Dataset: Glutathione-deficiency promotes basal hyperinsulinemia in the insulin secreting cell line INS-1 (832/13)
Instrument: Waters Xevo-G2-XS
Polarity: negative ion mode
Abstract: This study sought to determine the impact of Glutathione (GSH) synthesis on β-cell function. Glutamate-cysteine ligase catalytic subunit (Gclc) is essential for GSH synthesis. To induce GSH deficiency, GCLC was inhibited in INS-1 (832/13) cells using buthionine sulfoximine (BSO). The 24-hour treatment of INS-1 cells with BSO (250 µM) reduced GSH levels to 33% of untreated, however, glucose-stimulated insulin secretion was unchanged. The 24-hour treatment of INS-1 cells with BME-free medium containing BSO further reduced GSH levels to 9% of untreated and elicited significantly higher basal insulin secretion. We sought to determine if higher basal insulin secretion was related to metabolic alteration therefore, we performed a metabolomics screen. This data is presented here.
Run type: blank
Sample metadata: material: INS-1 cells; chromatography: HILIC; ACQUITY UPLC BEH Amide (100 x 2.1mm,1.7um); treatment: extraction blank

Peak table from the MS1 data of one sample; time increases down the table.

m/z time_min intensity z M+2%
338.080 4.28 4.1e3 - -
322.079 4.29 7.7e3 - -
218.372 4.30 1.4e4 - -
88.039 4.30 1.5e4 1 -
146.082 4.30 1.2e4 - -
303.082 4.30 8.2e3 - -
319.056 4.31 4.5e3 - -
265.046 4.31 2.9e3 - -
204.020 4.31 9.2e3 - -
187.006 4.31 4.7e3 - -
206.017 4.31 3.2e3 - -
552.151 4.32 1.5e4 - -
637.237 4.32 1.4e4 - -
333.122 4.32 1.3e4 - -
329.112 4.32 1.1e4 - -
198.074 4.32 9.1e3 - -
305.157 4.32 8.4e3 - -
475.171 4.32 5.2e3 - -
554.150 4.32 3.5e3 - -
383.102 4.32 2.9e3 - -
566.164 4.33 2.1e4 - -
481.075 4.33 1.8e4 - -
302.065 4.33 1.6e4 - -
579.053 4.33 1.3e4 - -
664.141 4.33 7.8e3 - -
468.185 4.33 7.0e3 - -
650.127 4.33 6.7e3 - -
485.128 4.33 6.1e3 - -
397.113 4.33 5.9e3 - -
467.060 4.33 5.4e3 1 -
565.035 4.33 4.3e3 - -
495.093 4.33 2.3e4 1 21
593.067 4.33 1.3e4 1 30
160.061 4.33 8.8e3 - -
312.025 4.33 8.4e3 - -
395.985 4.33 8.0e3 - -
493.962 4.33 7.8e3 - -
743.871 4.33 4.6e3 - -
677.033 4.33 4.0e3 - -
357.107 4.33 3.4e3 - -
495.961 4.33 3.0e3 - -
316.080 4.34 3.6e4 - -
410.002 4.34 3.3e4 1 21
507.979 4.34 2.9e4 - -
414.056 4.34 6.5e3 - -
939.829 4.34 6.2e3 - -
689.918 4.34 4.8e3 - -
591.944 4.34 4.7e3 - -
841.848 4.34 4.2e3 - -
757.888 4.34 4.0e3 - -
855.863 4.34 3.9e3 - -
691.048 4.34 3.8e3 - -
955.843 4.34 3.7e3 - -
262.048 4.34 3.6e3 - -
925.809 4.34 3.3e3 - -
619.973 4.34 2.4e4 1 36
326.041 4.34 2.1e4 1 15
605.956 4.34 1.4e4 1 44
703.935 4.34 1.2e4 - -
509.978 4.34 8.1e3 - -
425.019 4.34 7.6e3 - -
801.913 4.34 5.4e3 - -
705.931 4.34 5.1e3 - -
953.836 4.34 5.0e3 - -
238.992 4.34 4.3e3 - -
1037.804 4.34 3.6e3 - -
420.933 4.34 3.2e3 - -
803.912 4.34 3.1e3 - -
658.780 4.35 8.3e3 - -
840.723 4.35 5.8e3 - -
512.035 4.35 5.1e3 - -
953.845 4.35 5.0e3 - -
660.780 4.35 4.1e3 - -
322.955 4.35 3.7e3 - -
742.743 4.35 3.4e3 - -
610.012 4.35 3.1e3 - -
1051.819 4.35 3.1e3 - -
676.798 4.35 2.9e3 - -
854.737 4.35 1.9e4 1 69
756.759 4.35 1.0e4 - -
574.820 4.35 6.6e3 - -
758.756 4.35 6.5e3 - -
938.697 4.35 4.5e3 - -
576.820 4.35 3.8e3 - -
940.700 4.35 3.3e3 - -
592.842 4.35 3.0e3 - -
870.751 4.36 3.7e4 1 25
588.834 4.36 1.4e4 1 -
574.813 4.36 6.1e3 - -
858.730 4.36 5.1e3 - -
238.995 4.36 4.3e3 - -
330.898 4.36 4.1e3 - -
672.797 4.36 2.5e4 1 50
717.950 4.36 1.7e4 1 45
846.833 4.36 8.7e3 1 -
328.900 4.36 8.0e3 - -
815.929 4.36 6.8e3 1 53
396.980 4.36 6.3e3 - -
956.709 4.36 4.5e3 - -
774.771 4.36 4.4e3 - -
